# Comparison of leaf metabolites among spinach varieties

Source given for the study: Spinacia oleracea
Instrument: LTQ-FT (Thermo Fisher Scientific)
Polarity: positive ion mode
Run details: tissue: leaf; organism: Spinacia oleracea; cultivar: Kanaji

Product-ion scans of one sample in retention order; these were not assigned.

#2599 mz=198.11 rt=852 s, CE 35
181.12 | 100

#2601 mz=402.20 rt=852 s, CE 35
394.33 | 3 / 384.52 | 38 / 383.62 | 23 / 380.44 | 6 / 378.75 | 15
308.39 | 5 / 294.88 | 73 / 291.04 | 4 / 270.08 | 3 / 258.55 | 25
253.01 | 100 / 252.26 | 22 / 239.98 | 6 / 231.37 | 4 / 222.93 | 63
203.15 | 4 / 198.20 | 6 / 181.16 | 3 / 165.08 | 7 / 133.02 | 6
115.29 | 4

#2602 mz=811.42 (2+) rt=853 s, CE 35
1222.54 | 7 / 1221.54 | 4 / 1166.57 | 6 / 1165.55 | 17 / 1164.48 | 9
1066.49 | 8 / 1065.55 | 4 / 995.45 | 3 / 994.40 | 3 / 794.07 | 7
793.24 | 5 / 788.99 | 4 / 788.32 | 17 / 737.53 | 24 / 736.81 | 100
727.94 | 5 / 723.45 | 4 / 722.68 | 13 / 680.46 | 48 / 679.74 | 13
667.00 | 5 / 666.18 | 15

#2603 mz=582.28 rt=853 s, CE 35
570.87 | 11 / 564.35 | 7 / 551.36 | 5 / 523.67 | 3 / 198.21 | 100
181.13 | 92

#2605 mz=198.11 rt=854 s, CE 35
181.15 | 100

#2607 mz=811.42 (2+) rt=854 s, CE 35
1223.59 | 3 / 1222.52 | 7 / 1166.59 | 4 / 1165.54 | 15 / 1164.66 | 11
1066.51 | 6 / 1065.45 | 3 / 995.49 | 4 / 802.01 | 3 / 793.69 | 9
788.49 | 19 / 737.93 | 4 / 736.90 | 100 / 728.19 | 5 / 723.45 | 4
722.78 | 12 / 681.46 | 3 / 680.83 | 14 / 680.20 | 43 / 666.22 | 13

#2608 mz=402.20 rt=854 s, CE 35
393.53 | 17 / 392.61 | 20 / 390.49 | 18 / 384.94 | 19 / 384.09 | 67
381.38 | 16 / 380.43 | 16 / 378.76 | 34 / 360.21 | 12 / 359.25 | 12
356.36 | 19 / 342.14 | 13 / 335.08 | 12 / 295.02 | 28 / 294.26 | 31
287.21 | 22 / 286.34 | 16 / 258.64 | 19 / 253.10 | 100 / 252.49 | 66
222.85 | 81 / 133.03 | 11

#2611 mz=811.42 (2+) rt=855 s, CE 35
1223.51 | 3 / 1222.56 | 6 / 1166.63 | 5 / 1165.53 | 13 / 1164.55 | 9
1066.47 | 6 / 1065.52 | 5 / 793.63 | 8 / 789.04 | 7 / 788.23 | 12
737.88 | 4 / 736.89 | 100 / 728.48 | 3 / 723.38 | 3 / 722.73 | 14
680.97 | 9 / 680.18 | 39 / 667.00 | 3 / 666.24 | 13

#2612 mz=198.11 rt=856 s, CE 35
181.15 | 100

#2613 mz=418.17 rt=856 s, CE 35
400.04 | 12 / 382.06 | 4 / 286.05 | 10 / 238.10 | 100 / 148.23 | 7

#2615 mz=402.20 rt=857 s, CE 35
392.14 | 10 / 384.86 | 27 / 384.04 | 32 / 382.35 | 5 / 379.64 | 4
378.95 | 19 / 350.31 | 4 / 337.93 | 4 / 327.20 | 5 / 300.73 | 4
294.94 | 36 / 294.22 | 15 / 271.92 | 4 / 269.92 | 4 / 259.22 | 12
258.55 | 24 / 252.82 | 100 / 248.10 | 5 / 222.87 | 73 / 165.12 | 3
133.19 | 7 / 115.20 | 4

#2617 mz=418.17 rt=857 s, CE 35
400.08 | 11 / 286.01 | 11 / 268.03 | 3 / 238.13 | 100 / 148.11 | 6

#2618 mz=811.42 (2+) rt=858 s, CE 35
1222.56 | 6 / 1221.66 | 4 / 1166.51 | 5 / 1165.59 | 13 / 1164.55 | 7
1066.54 | 6 / 995.43 | 3 / 793.64 | 7 / 788.90 | 8 / 788.25 | 12
738.01 | 5 / 736.93 | 100 / 728.10 | 5 / 722.81 | 11 / 681.09 | 10
680.23 | 36 / 666.95 | 3 / 666.21 | 11

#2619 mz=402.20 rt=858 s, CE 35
393.67 | 6 / 392.68 | 9 / 384.34 | 57 / 383.40 | 15 / 378.95 | 21
358.32 | 5 / 357.49 | 5 / 356.30 | 8 / 350.50 | 4 / 294.95 | 63
294.23 | 24 / 289.00 | 7 / 270.13 | 5 / 259.07 | 12 / 258.34 | 28
252.89 | 100 / 252.25 | 18 / 240.19 | 7 / 222.94 | 84 / 222.19 | 23
198.41 | 5 / 133.15 | 12

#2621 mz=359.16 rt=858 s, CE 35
350.61 | 6 / 336.29 | 100 / 165.22 | 15

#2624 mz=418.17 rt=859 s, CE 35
400.08 | 13 / 382.05 | 3 / 286.04 | 8 / 268.09 | 5 / 238.13 | 100
148.23 | 8

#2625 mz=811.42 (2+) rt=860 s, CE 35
1222.53 | 9 / 1166.57 | 6 / 1165.51 | 18 / 1164.59 | 10 / 1066.51 | 8
1065.40 | 5 / 995.49 | 4 / 994.44 | 3 / 801.93 | 3 / 793.64 | 11
788.47 | 24 / 737.55 | 29 / 736.71 | 100 / 728.58 | 4 / 727.59 | 3
723.47 | 6 / 722.74 | 13 / 680.92 | 16 / 680.16 | 48 / 666.95 | 4
666.23 | 16

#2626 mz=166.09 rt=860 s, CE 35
149.18 | 5 / 120.20 | 100

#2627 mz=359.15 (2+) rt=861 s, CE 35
537.15 | 3 / 536.16 | 28 / 492.24 | 7 / 350.50 | 5 / 336.26 | 100
165.14 | 14

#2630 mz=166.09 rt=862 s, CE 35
149.11 | 4 / 120.20 | 100

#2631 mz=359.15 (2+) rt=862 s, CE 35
537.22 | 3 / 536.09 | 29 / 492.23 | 6 / 350.56 | 5 / 336.27 | 100
165.12 | 14

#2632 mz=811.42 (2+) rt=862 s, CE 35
1222.56 | 8 / 1221.50 | 5 / 1166.51 | 5 / 1165.54 | 19 / 1164.49 | 12
1066.46 | 8 / 1065.46 | 5 / 994.34 | 4 / 794.08 | 7 / 793.17 | 5
788.48 | 17 / 787.88 | 5 / 737.42 | 26 / 736.69 | 100 / 728.51 | 4
727.74 | 4 / 722.82 | 18 / 680.91 | 11 / 680.17 | 54 / 666.88 | 4
666.18 | 16

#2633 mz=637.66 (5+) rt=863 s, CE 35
769.54 | 18 / 768.86 | 100 / 764.70 | 15 / 764.03 | 4 / 756.65 | 5
752.35 | 3 / 750.35 | 4

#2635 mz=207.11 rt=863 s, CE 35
189.21 | 14 / 161.32 | 3 / 151.25 | 100 / 145.24 | 32 / 133.20 | 51
115.19 | 5 / 89.19 | 23 / 85.35 | 5

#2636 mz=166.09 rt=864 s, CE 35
149.17 | 4 / 120.17 | 100

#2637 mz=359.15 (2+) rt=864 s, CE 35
537.14 | 4 / 536.09 | 25 / 492.23 | 7 / 350.57 | 6 / 336.26 | 100
246.71 | 3 / 165.13 | 14

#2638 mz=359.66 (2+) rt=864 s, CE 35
537.14 | 5 / 536.12 | 20 / 492.22 | 5 / 350.66 | 9 / 337.27 | 4
336.31 | 100 / 165.12 | 13

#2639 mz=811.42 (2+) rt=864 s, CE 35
1223.47 | 5 / 1222.52 | 8 / 1166.51 | 7 / 1165.49 | 14 / 1164.44 | 11
1066.40 | 8 / 1065.44 | 4 / 995.47 | 4 / 802.16 | 3 / 793.92 | 11
793.29 | 3 / 788.52 | 24 / 737.47 | 36 / 736.77 | 100 / 727.80 | 4
723.01 | 20 / 680.97 | 11 / 680.21 | 48 / 666.61 | 12 / 665.95 | 9

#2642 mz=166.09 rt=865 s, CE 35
149.07 | 6 / 120.19 | 100

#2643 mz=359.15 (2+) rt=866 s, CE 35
537.15 | 5 / 536.11 | 24 / 492.18 | 5 / 350.62 | 5 / 336.28 | 100
165.11 | 11

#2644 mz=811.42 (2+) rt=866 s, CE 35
1223.47 | 4 / 1222.59 | 7 / 1221.56 | 4 / 1166.49 | 6 / 1165.48 | 18
1164.45 | 11 / 1066.41 | 10 / 1065.44 | 4 / 994.65 | 4 / 801.86 | 3
793.52 | 13 / 789.04 | 7 / 788.28 | 16 / 737.43 | 27 / 736.77 | 100
728.08 | 5 / 723.37 | 5 / 722.70 | 12 / 680.91 | 22 / 680.21 | 57
666.97 | 5 / 666.19 | 16

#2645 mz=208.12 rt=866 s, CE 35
199.47 | 16 / 198.43 | 20 / 195.82 | 13 / 191.32 | 15 / 190.21 | 100
187.57 | 15 / 186.62 | 13 / 185.60 | 19 / 180.21 | 21 / 171.86 | 28
167.13 | 57 / 166.31 | 39 / 164.80 | 17 / 162.05 | 26 / 152.28 | 58
151.16 | 53 / 148.88 | 21 / 146.23 | 13 / 138.28 | 43 / 136.21 | 8
134.09 | 24 / 133.41 | 11

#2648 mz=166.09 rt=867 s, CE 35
149.19 | 4 / 120.20 | 100

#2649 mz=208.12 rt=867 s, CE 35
199.46 | 9 / 198.81 | 26 / 192.84 | 14 / 190.22 | 100 / 187.29 | 9
184.95 | 9 / 180.15 | 41 / 167.08 | 30 / 166.26 | 41 / 164.08 | 26
162.14 | 27 / 152.29 | 73 / 151.25 | 61 / 149.17 | 28 / 146.19 | 25
145.39 | 14 / 144.28 | 15 / 138.17 | 30 / 134.26 | 38 / 133.23 | 24
107.17 | 14 / 89.31 | 24

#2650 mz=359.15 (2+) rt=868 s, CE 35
536.10 | 27 / 492.18 | 7 / 350.64 | 4 / 336.26 | 100 / 165.13 | 14

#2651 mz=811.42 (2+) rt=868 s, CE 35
1222.55 | 6 / 1166.52 | 5 / 1165.54 | 14 / 1164.48 | 9 / 1066.45 | 5
1065.56 | 4 / 995.42 | 3 / 793.61 | 6 / 788.43 | 20 / 737.83 | 4
736.88 | 100 / 727.95 | 5 / 722.90 | 15 / 681.35 | 4 / 680.32 | 48
666.90 | 4 / 666.22 | 15

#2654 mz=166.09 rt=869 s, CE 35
149.13 | 4 / 120.20 | 100

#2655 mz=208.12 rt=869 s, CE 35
198.75 | 11 / 190.23 | 100 / 189.45 | 17 / 187.35 | 13 / 184.69 | 9
180.29 | 28 / 167.14 | 29 / 166.32 | 32 / 162.19 | 40 / 152.24 | 67
151.21 | 66 / 149.11 | 22 / 148.13 | 8 / 146.29 | 29 / 145.23 | 8
138.74 | 9 / 138.11 | 40 / 134.25 | 56 / 133.36 | 17 / 123.40 | 7
90.29 | 20 / 89.27 | 13

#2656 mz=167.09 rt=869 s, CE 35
150.19 | 5 / 121.22 | 100 / 120.31 | 25

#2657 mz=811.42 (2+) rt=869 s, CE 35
1223.51 | 4 / 1222.46 | 10 / 1221.68 | 4 / 1166.51 | 7 / 1165.48 | 20
1164.48 | 6 / 1066.43 | 8 / 1065.37 | 3 / 995.39 | 3 / 793.59 | 11
788.47 | 24 / 737.46 | 28 / 736.74 | 100 / 728.43 | 4 / 727.67 | 4
723.46 | 7 / 722.78 | 13 / 680.91 | 16 / 680.21 | 45 / 666.16 | 16
308.19 | 3

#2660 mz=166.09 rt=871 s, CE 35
149.16 | 4 / 120.21 | 100

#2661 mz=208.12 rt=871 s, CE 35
190.05 | 100 / 187.41 | 20 / 185.03 | 8 / 180.04 | 30 / 173.13 | 11
166.99 | 30 / 166.17 | 22 / 164.20 | 8 / 162.19 | 58 / 152.22 | 66
151.28 | 63 / 150.25 | 10 / 149.21 | 19 / 146.26 | 42 / 145.27 | 10
138.22 | 47 / 134.21 | 19 / 133.25 | 20 / 124.32 | 9 / 120.17 | 9
90.26 | 11 / 89.35 | 18

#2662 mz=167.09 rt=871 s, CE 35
150.05 | 5 / 121.19 | 100 / 120.19 | 19

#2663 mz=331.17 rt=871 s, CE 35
316.20 | 4 / 285.15 | 4 / 166.10 | 100 / 120.26 | 8

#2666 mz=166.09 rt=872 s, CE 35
149.20 | 5 / 120.21 | 100

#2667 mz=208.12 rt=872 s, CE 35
199.01 | 11 / 191.03 | 7 / 190.27 | 100 / 184.63 | 31 / 180.16 | 15
167.13 | 40 / 166.05 | 42 / 164.14 | 9 / 162.32 | 35 / 152.28 | 61
151.21 | 48 / 150.35 | 10 / 149.22 | 9 / 148.29 | 6 / 146.18 | 34
138.23 | 47 / 134.28 | 29 / 133.38 | 10 / 119.45 | 5 / 101.29 | 5
89.30 | 6 / 88.68 | 5

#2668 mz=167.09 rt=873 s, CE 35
150.09 | 5 / 121.21 | 100 / 120.18 | 17

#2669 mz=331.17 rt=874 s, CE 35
321.89 | 3 / 315.97 | 6 / 313.20 | 8 / 169.17 | 8 / 166.15 | 100
120.22 | 10

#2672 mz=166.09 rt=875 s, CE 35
149.10 | 4 / 120.22 | 100

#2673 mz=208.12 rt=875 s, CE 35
199.16 | 26 / 191.17 | 6 / 190.18 | 100 / 187.16 | 25 / 184.84 | 12
180.27 | 16 / 176.23 | 7 / 167.03 | 42 / 166.04 | 27 / 162.18 | 19
152.17 | 93 / 151.15 | 37 / 150.27 | 7 / 149.26 | 14 / 148.39 | 8
146.25 | 24 / 138.33 | 26 / 134.23 | 35 / 133.24 | 23 / 102.18 | 7
90.32 | 10 / 89.28 | 18

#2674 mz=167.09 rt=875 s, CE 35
150.17 | 5 / 121.22 | 100 / 120.30 | 22

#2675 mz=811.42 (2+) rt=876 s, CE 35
1222.70 | 7 / 1221.71 | 5 / 1166.49 | 5 / 1165.49 | 21 / 1164.45 | 11
1066.45 | 8 / 1065.43 | 5 / 995.40 | 4 / 994.49 | 3 / 793.66 | 10
788.42 | 25 / 737.39 | 36 / 736.72 | 100 / 728.47 | 8 / 727.66 | 4
722.97 | 20 / 680.92 | 20 / 680.17 | 49 / 666.52 | 13 / 665.88 | 5
308.19 | 4

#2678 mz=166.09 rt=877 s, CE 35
149.14 | 4 / 120.21 | 100

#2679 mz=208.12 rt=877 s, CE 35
199.17 | 13 / 190.18 | 100 / 185.02 | 34 / 178.35 | 7 / 172.31 | 10
167.06 | 36 / 166.15 | 9 / 164.32 | 10 / 163.37 | 12 / 162.34 | 14
152.25 | 77 / 151.06 | 46 / 149.31 | 10 / 148.29 | 9 / 146.19 | 44
145.11 | 17 / 138.12 | 37 / 134.26 | 32 / 133.26 | 26 / 120.28 | 7
90.32 | 15 / 89.26 | 17

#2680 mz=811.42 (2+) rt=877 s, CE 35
1222.54 | 7 / 1166.60 | 5 / 1165.55 | 18 / 1164.57 | 10 / 1066.47 | 9
1065.51 | 5 / 995.43 | 4 / 994.42 | 3 / 793.68 | 12 / 788.89 | 10
788.27 | 15 / 737.88 | 4 / 736.98 | 100 / 736.31 | 12 / 728.04 | 8
723.00 | 17 / 680.50 | 55 / 679.76 | 11 / 671.75 | 3 / 666.94 | 3
666.23 | 17 / 308.20 | 3

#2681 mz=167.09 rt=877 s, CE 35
150.00 | 6 / 121.23 | 100 / 120.37 | 20

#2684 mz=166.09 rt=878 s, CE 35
149.20 | 4 / 120.19 | 100

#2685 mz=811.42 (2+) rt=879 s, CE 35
1222.52 | 8 / 1166.59 | 6 / 1165.54 | 17 / 1164.52 | 8 / 1067.62 | 3
1066.52 | 7 / 1065.41 | 5 / 995.55 | 3 / 794.49 | 3 / 793.61 | 15
788.49 | 29 / 737.88 | 7 / 737.02 | 100 / 736.41 | 24 / 728.10 | 10
723.42 | 4 / 722.80 | 15 / 681.42 | 3 / 680.49 | 54 / 679.81 | 14
666.22 | 15 / 308.27 | 3

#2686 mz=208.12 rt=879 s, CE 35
199.24 | 21 / 198.38 | 10 / 195.78 | 15 / 191.29 | 8 / 190.15 | 100
187.32 | 12 / 184.81 | 26 / 180.34 | 22 / 167.07 | 56 / 166.30 | 38
162.04 | 31 / 152.22 | 54 / 151.25 | 45 / 150.58 | 13 / 149.39 | 10
146.15 | 27 / 145.22 | 7 / 138.21 | 67 / 134.20 | 28 / 133.05 | 12
102.26 | 7 / 89.33 | 16

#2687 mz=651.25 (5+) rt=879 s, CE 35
956.37 | 14 / 900.08 | 21 / 899.22 | 100 / 898.59 | 30 / 796.24 | 21
788.46 | 25 / 784.34 | 15 / 778.62 | 17 / 773.64 | 14 / 772.76 | 16
756.36 | 19 / 749.28 | 16 / 745.05 | 17 / 638.80 | 56 / 637.36 | 66
635.13 | 15 / 633.68 | 44 / 629.88 | 23 / 627.79 | 26 / 622.63 | 16
619.86 | 13 / 279.66 | 18

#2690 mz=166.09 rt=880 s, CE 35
149.16 | 5 / 120.19 | 100

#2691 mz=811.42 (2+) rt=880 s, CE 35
1223.50 | 4 / 1222.53 | 9 / 1221.71 | 5 / 1166.63 | 6 / 1165.49 | 18
1164.57 | 12 / 1066.54 | 7 / 1065.52 | 6 / 995.48 | 4 / 793.61 | 10
788.48 | 23 / 737.36 | 35 / 736.71 | 100 / 728.05 | 7 / 723.53 | 8
722.71 | 16 / 680.90 | 18 / 680.15 | 56 / 666.86 | 4 / 666.21 | 15

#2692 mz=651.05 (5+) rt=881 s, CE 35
899.54 | 78 / 898.80 | 100 / 893.04 | 26 / 884.38 | 15 / 796.33 | 17
788.85 | 20 / 784.81 | 22 / 778.77 | 19 / 767.09 | 17 / 642.17 | 19
639.27 | 59 / 638.46 | 26 / 637.48 | 55 / 636.81 | 40 / 635.06 | 20
633.51 | 80 / 629.99 | 34 / 627.87 | 28 / 625.77 | 20 / 624.02 | 16
613.75 | 17 / 279.65 | 25
